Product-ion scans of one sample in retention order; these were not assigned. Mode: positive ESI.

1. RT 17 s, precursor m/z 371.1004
m/z|Int.
192.0525|100.0
183.0454|64.5
200.0406|36.9
191.0363|26.5
281.0669|17.0
173.0252|15.9
205.0356|15.5
184.0443|15.1
203.0377|14.9
174.0411|14.3
162.0400|12.3
263.0594|12.3
221.0520|12.2
145.0446|12.2

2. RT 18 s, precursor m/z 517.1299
m/z|Int.
337.1029|100.0
338.1071|23.4
335.0904|11.6
191.0254|10.1
235.0211|9.3
365.1014|7.6
337.0645|7.4
339.1066|6.9
305.0700|6.9
173.0233|5.7
279.0359|5.6
233.0486|5.5
217.0261|5.2
281.0714|5.1

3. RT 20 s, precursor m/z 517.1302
m/z|Int.
337.1028|100.0
338.1058|18.7
217.0154|11.0
365.1039|9.7
216.9946|6.3
337.0492|5.9
219.0158|5.5
173.0242|5.4
191.0208|5.3
203.0487|5.2
264.0714|5.0
335.0869|5.0
174.9885|5.0
158.9932|4.7

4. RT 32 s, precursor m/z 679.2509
m/z|Int.
365.1343|100.0
337.1033|50.0
366.1380|18.0
338.1046|5.7

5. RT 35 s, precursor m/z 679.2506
m/z|Int.
365.1339|100.0
337.1020|49.5
366.1368|18.3
338.1060|7.4
367.1391|2.2

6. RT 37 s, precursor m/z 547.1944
m/z|Int.
337.1035|100.0
338.1085|18.5
233.0773|15.9
339.1064|4.0

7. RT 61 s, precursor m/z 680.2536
m/z|Int.
365.1341|100.0
337.1012|45.9
366.1376|17.1
338.1054|10.0

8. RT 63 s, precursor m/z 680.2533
m/z|Int.
365.1334|100.0
337.1026|54.3
366.1349|20.3
338.1064|10.8
367.1428|2.6

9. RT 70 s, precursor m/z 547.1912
m/z|Int.
337.1029|100.0
338.1036|19.7
233.0748|14.0
407.0580|4.1
337.1667|3.5
378.9536|2.9
247.0791|2.8
384.1465|2.7
339.1172|2.6
376.3593|2.4
418.8543|2.4
545.3670|2.4
233.1146|2.3
509.3617|2.2

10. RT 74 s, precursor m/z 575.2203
m/z|Int.
365.1357|100.0
337.1008|86.9
261.1033|31.2
338.1101|14.7
366.1344|13.6
233.0749|13.4
367.1351|12.7
149.0529|9.4
258.9514|8.8
498.4936|8.4
410.9494|8.0
466.9936|7.3
130.0540|7.1
129.0520|6.6

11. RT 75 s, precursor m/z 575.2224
m/z|Int.
365.1345|100.0
337.1035|90.6
261.1061|26.9
338.1049|26.6
366.1419|18.1
457.0924|10.8
139.0714|9.6
323.0079|8.2
429.0030|7.9
262.1097|7.6
339.1091|7.5
338.8339|6.7
268.0615|6.3
287.0627|6.3

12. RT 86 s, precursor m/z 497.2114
m/z|Int.
337.1006|100.0
149.0597|19.0
338.1098|15.2
339.2162|13.4
217.9601|9.6
358.0122|8.5
339.1109|8.3
354.2033|7.6
316.9624|7.4
320.9168|7.4
209.0756|7.1
340.1066|7.1
157.0803|6.8
136.9174|6.8

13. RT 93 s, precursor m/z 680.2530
m/z|Int.
365.1335|100.0
337.1028|55.0
366.1381|27.1
338.1070|9.7
367.1411|2.8

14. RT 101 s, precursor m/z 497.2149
m/z|Int.
337.1022|100.0
338.1077|17.2
339.1109|10.6
149.0600|5.2
239.0946|4.6
291.9544|4.0
365.1289|3.9
478.8838|3.5
383.0907|3.1
290.0825|3.1
441.3125|2.9
285.0302|2.8
200.9270|2.7
455.2276|2.7

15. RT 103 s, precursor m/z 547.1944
m/z|Int.
337.1028|100.0
338.1071|16.8
233.0756|14.6
339.1132|5.6
365.1435|3.2
425.8917|2.7
381.0435|2.7
235.0830|2.6
468.8208|2.6
250.0147|2.6
215.0212|2.5
532.0250|2.2
371.0814|2.1
131.9712|2.0

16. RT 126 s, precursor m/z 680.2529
m/z|Int.
365.1341|100.0
337.1033|53.0
366.1387|20.7
338.1077|9.9
367.1393|3.1

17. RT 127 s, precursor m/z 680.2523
m/z|Int.
365.1341|100.0
337.1026|61.5
366.1383|29.0
338.1070|8.7
367.1390|3.0
339.1096|2.2

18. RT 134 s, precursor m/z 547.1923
m/z|Int.
337.1056|100.0
338.1112|20.0
233.0742|14.6
149.0550|6.8
365.1381|6.3
332.9946|6.0
337.1770|5.8
407.8054|5.7
285.0647|4.8
349.0601|4.6
234.0812|4.0
432.9243|3.9
322.9816|3.4
448.9451|3.4

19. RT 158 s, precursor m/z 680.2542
m/z|Int.
365.1342|100.0
337.1030|51.1
366.1391|21.5
338.1083|11.3
367.1357|2.3

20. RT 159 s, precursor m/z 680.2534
m/z|Int.
365.1343|100.0
337.1026|45.0
366.1385|16.8
338.1082|7.0
367.1431|3.9

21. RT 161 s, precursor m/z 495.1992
m/z|Int.
337.1034|100.0
338.1035|22.2
153.0488|12.2
185.0817|6.9
105.0286|6.3
214.9379|5.0
339.1090|4.5
233.0697|4.3
154.0737|4.0
217.0897|3.8
106.8809|3.6
318.9752|3.4
167.0643|3.2
284.0990|3.1

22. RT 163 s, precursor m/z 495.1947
m/z|Int.
337.1018|100.0
338.1093|18.2
185.0770|10.5
163.0843|4.2
389.0296|3.6
285.0663|3.5
221.0658|3.5
312.0795|3.4
339.1093|3.3
149.0040|3.3
355.0003|3.2
339.0648|3.2
153.0562|3.1
484.2507|3.0

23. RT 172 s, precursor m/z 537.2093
m/z|Int.
337.1033|100.0
338.1042|22.7
225.1093|15.2
223.0894|8.8
297.1257|2.1
339.1101|2.1
365.1324|2.1

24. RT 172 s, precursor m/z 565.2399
m/z|Int.
365.1335|100.0
251.1236|61.5
337.1017|32.8
252.1260|15.3
366.1360|12.7
338.1035|10.4
367.1403|10.2
255.1187|7.3
293.1256|7.1
367.1000|5.9
390.9658|5.7
201.0908|5.5
252.0656|5.2
288.0388|4.9

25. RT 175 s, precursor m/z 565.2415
m/z|Int.
251.1215|100.0
365.1357|93.6
337.1028|36.7
366.1417|20.2
338.1069|13.6
149.0565|11.4
252.1234|10.4
167.0302|6.7
211.1418|6.2
439.0439|6.1
223.0899|5.9
206.0697|5.4
250.1109|5.4
539.1797|5.2

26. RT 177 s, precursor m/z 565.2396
m/z|Int.
251.1224|100.0
365.1337|36.7
337.1028|23.0
252.1239|12.0
253.0972|7.8
367.1368|6.5
366.1397|5.7
367.0974|4.1
124.9893|4.1
291.0880|3.9
441.1003|3.6
368.1549|3.2
334.1557|3.1
183.1206|3.1

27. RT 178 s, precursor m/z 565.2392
m/z|Int.
251.1230|100.0
365.1320|33.9
337.1044|18.4
252.1274|12.8
366.1369|11.2
479.0813|10.1
338.1028|7.0
105.0296|5.5
253.1046|4.7
253.1444|3.8
339.1096|3.8
365.0448|3.4
530.5530|3.3
427.0938|3.3

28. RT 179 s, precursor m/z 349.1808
m/z|Int.
185.0788|100.0
153.0495|92.1
349.1799|61.0
125.0537|37.1
154.0573|29.1
215.0229|15.7
105.0335|14.3
181.0451|14.0
186.0817|13.8
167.0723|13.1
169.0513|12.9
107.0487|12.5
109.0643|11.7
110.0325|11.6

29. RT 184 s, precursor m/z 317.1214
m/z|Int.
105.0286|100.0
149.0561|89.9
182.0555|36.9
167.0665|22.5
179.0325|22.4
194.0524|19.1
178.0580|17.4
150.0584|15.6
152.0445|13.3
205.0465|12.9
163.0360|10.8
197.0766|8.3
106.0321|8.2
177.0522|7.9

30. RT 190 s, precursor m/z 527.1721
m/z|Int.
527.1717|100.0
211.0730|62.6
283.1452|46.0
465.1684|38.5
525.2870|28.4
251.1090|24.3
265.1329|22.1
311.1344|20.2
329.0830|19.1
337.0997|17.9
467.1516|14.2
383.1282|13.7
281.1374|13.3
212.0759|12.4

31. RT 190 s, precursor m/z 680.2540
m/z|Int.
365.1344|100.0
337.1030|44.0
366.1375|23.4
338.1065|8.6
339.1070|3.1
243.0946|2.3

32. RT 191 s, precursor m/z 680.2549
m/z|Int.
365.1341|100.0
337.1031|47.5
366.1366|18.2
338.1057|8.3
339.1039|4.0
367.1397|3.4

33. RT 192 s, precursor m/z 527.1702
m/z|Int.
283.1506|100.0
525.2837|74.5
267.1539|57.2
267.1107|23.8
281.1365|22.7
527.1690|17.6
337.1059|16.6
329.0836|16.1
211.0710|14.4
181.0797|13.8
253.0803|13.4
525.2250|13.3
227.0359|11.8
242.1281|11.4

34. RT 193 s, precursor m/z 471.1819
m/z|Int.
471.1813|100.0
234.0807|22.8
185.0386|17.6
283.1513|14.8
259.0745|12.7
441.1691|12.3
140.0437|9.8
267.1607|9.1
440.1599|8.8
198.0649|8.3
247.0896|7.4
247.2099|6.9
255.0192|6.6
182.0534|6.3

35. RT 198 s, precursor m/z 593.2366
m/z|Int.
281.1305|100.0
337.1037|86.0
365.1340|50.8
593.2438|43.4
349.1074|27.8
283.1540|24.5
251.1219|21.1
366.1407|18.7
249.1054|17.6
447.1820|17.2
277.0953|16.8
285.1282|16.4
197.0829|13.4
297.1617|12.8

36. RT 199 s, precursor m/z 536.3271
m/z|Int.
181.0461|100.0
195.0969|65.1
127.0326|45.3
337.1040|35.7
167.0624|31.7
103.0356|23.6
213.1112|21.1
225.1061|18.2
145.0480|17.8
135.0765|16.6
283.1551|16.0
249.1041|15.7
365.1334|15.0
367.1052|14.4

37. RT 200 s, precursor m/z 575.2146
m/z|Int.
365.1346|100.0
337.1029|79.4
575.2086|48.8
261.1074|29.7
338.1056|25.1
149.0547|20.3
366.1368|13.2
293.0916|12.6
303.0682|12.0
233.0378|12.0
301.1339|11.2
262.0948|11.1
229.0430|10.8
384.1021|10.6

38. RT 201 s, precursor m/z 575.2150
m/z|Int.
365.1364|100.0
337.1053|89.6
575.2103|54.3
181.0447|19.4
366.1418|19.1
338.1004|15.2
271.0981|14.7
261.1152|14.1
243.0925|13.5
293.1403|12.1
265.1343|11.8
292.1075|10.3
137.0229|9.8
167.0981|9.6

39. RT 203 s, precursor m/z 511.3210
m/z|Int.
267.1521|100.0
479.2478|38.1
265.1382|23.3
277.1188|21.2
181.0447|20.6
480.2437|18.4
281.1342|17.7
179.0689|13.5
249.1080|12.4
187.0812|12.0
163.0420|11.5
295.1334|10.6
251.1260|10.5
269.1360|10.2

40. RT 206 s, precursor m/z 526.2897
m/z|Int.
526.2895|100.0
281.1331|28.0
267.1570|21.6
337.1064|14.8
249.1126|13.6
213.0399|12.5
181.0540|11.1
151.0381|10.3
320.1037|9.8
233.0756|9.6
170.0804|9.4
231.1018|9.2
215.0193|9.1
230.1290|7.8

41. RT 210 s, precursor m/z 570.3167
m/z|Int.
570.3159|100.0
249.1085|95.0
250.1129|28.1
337.0992|17.5
219.0952|12.3
181.0428|11.0
194.0835|7.0
365.1407|7.0
253.1358|5.8
447.0900|5.2
351.1684|5.1
269.0428|5.0
391.7817|4.7
340.0830|4.6

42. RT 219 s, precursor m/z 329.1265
m/z|Int.
149.0568|100.0
105.0294|77.5
219.0765|24.2
211.0740|23.7
247.0818|18.1
238.0916|16.2
223.0627|15.2
203.0572|14.9
237.0873|13.5
121.0600|13.3
209.0904|13.3
221.0643|12.9
241.0789|12.7
218.0676|12.1

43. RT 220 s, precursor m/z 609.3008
m/z|Int.
267.1544|100.0
365.1330|45.5
337.1013|26.4
293.1330|25.2
268.1574|20.4
295.1499|16.0
181.0429|9.6
297.1621|9.2
393.1681|5.8
294.1369|5.6
367.2027|5.6
219.0966|5.5
267.1943|5.2
329.1243|5.2

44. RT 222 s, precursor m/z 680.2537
m/z|Int.
365.1335|100.0
337.1014|45.0
366.1365|21.8
338.1060|11.7
367.1364|4.5
367.2113|2.8
365.1906|2.3

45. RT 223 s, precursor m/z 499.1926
m/z|Int.
181.0463|100.0
499.1951|23.5
182.0518|12.0
325.0912|10.6
261.1082|5.5
280.1346|5.4
137.0964|4.6
265.1414|4.6
215.0195|4.4
337.1053|4.4
415.1461|4.3
181.0869|4.0
155.0669|3.8
114.0288|3.7

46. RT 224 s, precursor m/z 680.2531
m/z|Int.
365.1350|100.0
337.1019|45.2
366.1377|24.0
338.1059|12.1
367.1402|3.5
365.1927|3.0
367.2069|2.4

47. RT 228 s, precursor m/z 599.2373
m/z|Int.
181.0471|100.0
205.0830|59.1
283.1471|49.8
337.1001|30.4
167.0651|26.1
217.0834|19.3
173.0559|18.8
371.1468|12.1
247.0926|11.0
401.1667|10.7
265.1031|10.7
285.1258|10.2
223.0984|9.9
325.0912|9.7

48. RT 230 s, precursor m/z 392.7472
m/z|Int.
137.0543|100.0
167.0673|83.5
391.2104|45.3
262.0858|42.0
181.0430|36.8
391.1677|32.2
135.1138|30.8
133.0798|30.3
203.1053|29.2
281.1074|25.6
149.0170|24.2
119.0836|23.5
199.0666|23.0
197.0456|22.3

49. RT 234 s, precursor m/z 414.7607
m/z|Int.
263.0779|100.0
245.0671|50.7
227.0568|19.9
264.0826|10.9
281.0883|8.4
247.1013|8.0
246.0694|6.7
225.1475|4.9
209.0458|4.4
282.0902|3.4
229.0936|3.3
233.0790|3.1
231.0867|2.7
233.1133|2.2

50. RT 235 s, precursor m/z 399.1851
m/z|Int.
229.0899|100.0
211.0901|85.2
247.0999|56.0
230.0907|17.1
399.1828|16.5
193.0691|13.3
381.1728|12.4
248.1026|10.3
231.0885|9.5
191.0744|8.1
212.0865|6.5
249.1014|4.9
213.0744|4.3
194.0668|4.1

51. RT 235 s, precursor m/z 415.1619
m/z|Int.
245.0666|100.0
263.0767|78.6
227.0571|42.7
209.0449|16.7
246.0700|10.7
264.0844|8.5
281.0853|7.3
228.0588|7.1
189.0416|7.0
171.0296|5.4
229.0913|4.7
247.0980|4.2
207.0547|3.4
415.1639|2.9

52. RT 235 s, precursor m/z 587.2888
m/z|Int.
399.1850|100.0
400.1869|38.4
401.1842|18.4
381.1755|12.7
247.0990|9.4
229.0893|4.8
382.1808|2.9
263.0761|2.8
337.1032|2.5
383.1721|2.4
402.1919|2.3
415.1638|2.0

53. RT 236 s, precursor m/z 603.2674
m/z|Int.
415.1625|100.0
263.0782|71.7
245.0671|23.9
416.1674|18.0
227.0549|13.3
281.0897|8.9
433.1709|8.3
365.1356|7.1
291.1190|5.6
264.0800|4.4
337.1018|4.3
282.0914|3.6
263.1254|3.5
337.2010|2.6

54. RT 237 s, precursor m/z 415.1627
m/z|Int.
245.0668|100.0
227.0566|55.5
107.0439|21.7
209.0453|20.3
263.0766|17.6
207.0528|15.5
185.0435|14.0
215.0191|13.0
264.0812|10.6
147.0768|10.4
189.0412|9.6
125.0542|9.1
275.1099|8.8
233.1093|8.5

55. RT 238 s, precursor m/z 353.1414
m/z|Int.
351.1740|100.0
351.2097|90.7
107.0456|43.5
291.0907|34.6
268.0928|32.7
177.0011|26.3
237.1034|22.2
309.0983|19.1
116.9817|15.8
158.9927|15.7
169.0554|14.2
267.0821|13.4
178.0555|13.3
155.0331|12.7

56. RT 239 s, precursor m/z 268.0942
m/z|Int.
107.0441|100.0
98.9708|24.3
207.0283|12.7
225.0403|12.2
249.1397|10.9
177.0035|7.4
116.9807|7.3
193.0732|7.0
134.9921|6.0
153.0038|5.8
159.0044|5.3
195.0163|4.9
131.0821|4.8
249.0805|4.6

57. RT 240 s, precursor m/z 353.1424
m/z|Int.
351.2123|100.0
351.1768|60.5
333.2020|17.0
185.0406|12.3
195.0200|10.1
237.1066|10.0
133.0663|9.7
293.1352|9.7
181.0460|9.7
291.0849|9.7
186.0547|9.6
107.0458|9.1
293.1784|8.4
283.0897|8.2

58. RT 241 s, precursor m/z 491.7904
m/z|Int.
388.1109|100.0
181.0471|91.0
279.0666|70.4
285.0618|51.1
233.0753|51.0
133.0607|42.2
303.0276|38.0
267.0517|37.6
133.0822|32.5
107.0443|31.6
281.1357|28.9
297.1446|27.0
279.1192|26.8
281.0694|26.2

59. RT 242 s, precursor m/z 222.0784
m/z|Int.
199.0424|100.0
105.0293|69.6
181.0318|29.7
201.0418|19.6
200.0419|17.4
207.0487|11.4
163.0199|9.0
149.0521|6.6
182.0364|6.6
191.0745|5.6
137.0060|5.5
121.0303|5.2
147.0483|4.5
106.0301|4.4

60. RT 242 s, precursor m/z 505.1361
m/z|Int.
285.0630|100.0
215.0204|85.4
295.0466|60.6
267.0523|59.4
313.0559|55.7
197.0089|31.3
178.9975|24.5
249.0414|22.0
160.9876|12.8
295.1506|12.6
181.0456|12.3
296.0498|12.3
268.0564|11.7
286.0697|10.7

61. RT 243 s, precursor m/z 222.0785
m/z|Int.
199.0430|100.0
105.0293|66.6
181.0306|28.9
200.0433|27.4
149.0548|18.5
201.0380|12.5
165.0567|11.3
106.0321|10.8
182.0346|10.7
163.0201|10.3
207.0459|6.9
150.0583|6.4
189.0341|6.0
215.0186|6.0

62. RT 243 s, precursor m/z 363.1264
m/z|Int.
107.0446|100.0
105.0304|81.0
289.0714|76.0
164.0752|75.0
163.0692|66.3
258.0787|57.7
181.0394|45.1
223.0813|43.4
309.1503|41.1
309.0675|40.2
109.0609|38.1
265.0712|34.5
201.0002|33.7
268.0771|33.3

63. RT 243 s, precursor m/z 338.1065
m/z|Int.
215.0210|100.0
105.0289|71.9
178.9990|41.5
197.0080|26.6
199.0425|24.3
216.0237|23.2
149.0574|22.6
160.9883|19.5
285.0657|18.5
163.0201|13.6
181.0345|13.5
118.9970|11.9
182.9892|11.3
233.0302|10.3

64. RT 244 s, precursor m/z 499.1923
m/z|Int.
499.1892|100.0
289.1402|64.8
151.0343|50.5
215.0221|38.1
285.0607|34.2
233.0749|33.7
153.0536|31.3
197.0078|24.5
267.0511|23.2
497.1743|20.0
291.1574|17.2
105.0282|16.7
185.0819|14.8
178.9991|14.6

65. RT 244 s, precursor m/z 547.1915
m/z|Int.
337.1025|100.0
338.1051|20.6
233.0749|12.2
181.0468|4.8
335.1790|4.4

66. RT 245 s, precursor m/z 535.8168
m/z|Int.
133.0793|100.0
325.1958|90.3
323.1458|89.3
177.1088|56.0
233.0773|45.6
325.1618|41.4
337.0994|39.8
295.1316|30.7
166.0829|29.7
533.1733|28.1
324.1416|23.7
269.0679|23.4
277.1002|23.4
368.1530|22.4

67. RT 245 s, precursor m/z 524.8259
m/z|Int.
181.0461|100.0
185.0735|18.6
177.1088|13.4
313.1591|10.1
325.0944|9.9
285.0650|7.1
523.2838|6.5
182.0478|6.3
89.0543|6.3
163.0728|5.6
517.3093|5.5
343.1015|5.3
233.0819|5.1
399.1070|4.6

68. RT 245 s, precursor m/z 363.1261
m/z|Int.
163.0745|100.0
105.0309|63.9
107.0485|45.5
167.0692|45.1
361.1611|40.4
243.0959|39.6
258.0780|37.7
347.1765|35.9
106.0319|35.1
225.0605|28.2
333.2505|26.1
291.1967|25.9
223.0402|24.9
207.0507|23.3

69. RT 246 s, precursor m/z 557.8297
m/z|Int.
133.0812|100.0
177.1099|49.4
365.0209|39.9
337.1024|34.7
351.2101|31.9
221.1380|26.9
89.0532|24.9
351.1834|24.7
283.1775|24.1
265.1610|21.5
181.0459|20.8
188.0999|17.8
184.0708|17.7
199.1210|15.0

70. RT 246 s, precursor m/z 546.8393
m/z|Int.
337.1027|100.0
338.1055|20.1
233.0767|12.2
339.1061|2.3
234.0765|2.1

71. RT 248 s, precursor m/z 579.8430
m/z|Int.
337.1038|100.0
133.0836|27.8
267.1535|21.8
338.1057|20.5
366.1408|17.8
365.1350|16.6
177.1099|16.0
265.1376|14.5
305.1377|11.3
166.0861|10.4
87.0385|8.9
367.1453|8.2
283.1780|8.1
267.1196|7.9

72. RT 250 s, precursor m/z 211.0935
m/z|Int.
105.0282|100.0
149.0558|19.5
105.0629|14.9
91.0526|13.9
117.0660|13.0
77.0349|12.9
208.0548|9.5
108.0141|8.3
109.0956|7.6
147.0766|7.4
168.9754|7.4
78.0412|7.0
123.0284|7.0
128.0672|6.9

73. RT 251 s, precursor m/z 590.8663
m/z|Int.
365.1345|100.0
277.1025|80.7
337.1039|69.5
279.1512|23.7
277.1421|23.3
366.1327|17.7
338.0979|17.4
589.2223|16.3
177.1079|15.4
278.1057|14.7
335.1763|13.2
278.1400|11.0
133.0819|10.6
369.1327|10.4

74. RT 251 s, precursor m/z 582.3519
m/z|Int.
337.1014|100.0
267.1533|35.5
338.1045|35.2
267.1173|33.2
133.0825|29.0
97.0639|13.2
373.1232|12.2
366.1364|11.9
155.0957|11.7
237.1478|11.2
252.0641|11.1
341.0956|10.9
416.4622|10.8
560.1586|10.5

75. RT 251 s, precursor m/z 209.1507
m/z|Int.
105.0287|100.0
149.0583|22.8
91.0493|22.2
118.0357|13.8
122.0682|12.7
79.0791|11.4
131.0821|10.5
199.0397|10.4
151.1030|9.2
106.0312|9.0
155.0353|8.9
173.0667|7.5
128.0589|6.9
77.0270|6.7

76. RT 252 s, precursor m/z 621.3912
m/z|Int.
277.1004|100.0
337.1036|57.9
133.0823|43.2
305.1342|39.1
177.1081|21.7
365.1396|15.1
163.0570|13.0
145.0429|12.1
612.8821|11.1
207.1383|10.8
176.0992|10.8
107.0438|10.7
354.0866|10.6
233.0747|10.4

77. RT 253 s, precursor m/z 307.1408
m/z|Int.
209.0674|100.0
191.0556|36.3
173.0441|19.1
155.0348|15.1
227.0783|9.8
210.0720|8.3
192.0570|4.1
211.0675|3.0
128.9824|2.0

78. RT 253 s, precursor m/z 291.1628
m/z|Int.
193.0887|100.0
194.0925|22.8
195.0866|18.5
209.0696|15.9
273.1495|11.3
175.0769|9.7
255.1430|4.7
191.0564|4.6
231.1065|4.4
177.0752|4.2
210.0772|4.2
114.0802|3.8
176.0763|3.7
213.0979|3.4

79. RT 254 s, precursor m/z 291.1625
m/z|Int.
193.0887|100.0
194.0900|37.0
175.0773|18.8
195.0874|14.1
273.1537|11.7
157.0691|7.8
139.0544|7.3
209.0647|6.8
231.1106|4.1
232.0986|3.5
177.0772|3.2
136.9219|3.2
215.0179|3.1
229.0712|2.8

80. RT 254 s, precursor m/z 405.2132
m/z|Int.
209.0661|100.0
191.0555|33.8
307.1388|21.6
173.0455|14.7
227.0793|13.5
181.0413|7.4
267.1579|7.0
337.1995|6.2
149.0581|6.1
249.0374|6.0
192.1033|5.8
99.0488|5.5
389.2357|5.4
359.1451|5.3

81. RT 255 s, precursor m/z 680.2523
m/z|Int.
365.1342|100.0
337.1028|55.4
366.1380|21.4
338.1047|11.7
243.0970|3.5
367.1423|3.2
365.2209|2.0

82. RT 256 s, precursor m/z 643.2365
m/z|Int.
643.2373|100.0
149.0570|51.5
581.2407|19.7
331.1458|13.4
349.1966|12.7
365.1374|12.3
151.0368|11.5
197.0782|10.5
330.1031|10.3
347.0845|9.9
299.1130|8.0
181.0446|7.9
337.1045|7.8
583.2045|7.7

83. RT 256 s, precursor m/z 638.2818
m/z|Int.
323.1418|100.0
337.1026|61.0
107.0422|39.0
145.0491|31.4
151.0351|23.2
297.1488|21.6
169.0474|19.2
338.1137|19.1
325.1992|17.4
322.1618|16.6
365.1502|15.6
103.0345|14.9
163.0563|13.5
307.0954|12.5

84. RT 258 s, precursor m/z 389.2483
m/z|Int.
389.2510|100.0
178.9983|9.4
193.0965|6.4
95.0770|6.2
149.0479|6.1
138.0341|5.8
99.0749|5.4
219.1164|5.4
125.0533|5.3
191.0750|5.1
167.0304|4.7
177.0801|4.7
141.0718|4.7
333.1614|4.7

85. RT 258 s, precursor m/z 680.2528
m/z|Int.
365.1342|100.0
337.1028|47.2
366.1379|20.4
338.1082|11.2
367.1387|4.0
365.1838|3.3
337.1954|2.3

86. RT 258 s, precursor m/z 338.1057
m/z|Int.
156.0316|100.0
109.0973|71.4
105.0313|63.1
225.0647|59.2
165.0896|58.8
81.0656|55.8
149.0557|49.5
223.0900|48.5
233.0276|47.1
300.0457|47.1
237.0598|46.6
205.0767|46.1
215.0452|46.1
279.1037|46.1

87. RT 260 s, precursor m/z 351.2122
m/z|Int.
351.2107|100.0
349.1958|17.9
215.0176|8.4
160.9849|7.6
107.0431|7.5
197.0057|7.3
149.0543|7.0
125.0967|6.2
125.0567|6.1
193.0859|5.6
151.0744|5.5
333.2144|5.4
307.0845|5.1
301.0468|5.0

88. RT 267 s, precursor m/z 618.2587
m/z|Int.
618.2586|100.0
337.1005|94.6
615.2304|67.5
616.2440|38.7
437.2147|33.2
616.2134|31.8
307.1475|29.4
355.1057|25.9
365.1284|24.8
303.1553|23.7
335.1830|23.2
259.0765|22.8
597.1828|22.6
437.2505|22.1

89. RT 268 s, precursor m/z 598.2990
m/z|Int.
184.0689|100.0
337.1039|11.7
185.0732|11.0
107.0433|9.3
124.9965|6.5
365.1305|6.2
283.1252|5.0
598.3073|5.0
339.1234|4.9
123.0402|4.9
595.3157|4.4
335.1822|4.3
253.1243|4.3
225.1535|4.2

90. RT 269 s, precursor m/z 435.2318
m/z|Int.
435.2316|100.0
180.0722|10.0
219.0694|9.5
377.2294|9.1
433.2161|8.8
329.1909|8.4
433.2536|7.4
181.0467|6.9
358.2320|6.9
209.1120|6.8
141.0955|6.3
337.2003|6.3
358.1035|6.3
137.0915|6.3

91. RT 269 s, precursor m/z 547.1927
m/z|Int.
337.1042|100.0
338.1060|30.7
233.0753|18.2
335.1817|7.5
319.1925|3.1
339.1159|3.0
321.1605|2.7
234.0789|2.6
337.1659|2.5
370.2723|2.3
279.1101|2.3
371.1439|2.3
242.0651|2.2
349.1721|2.1

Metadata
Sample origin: Homo sapiens
Instrument: maXis
Study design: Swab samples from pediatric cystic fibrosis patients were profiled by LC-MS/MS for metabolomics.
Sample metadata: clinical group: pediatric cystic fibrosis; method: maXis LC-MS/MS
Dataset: Pediatric CF samples
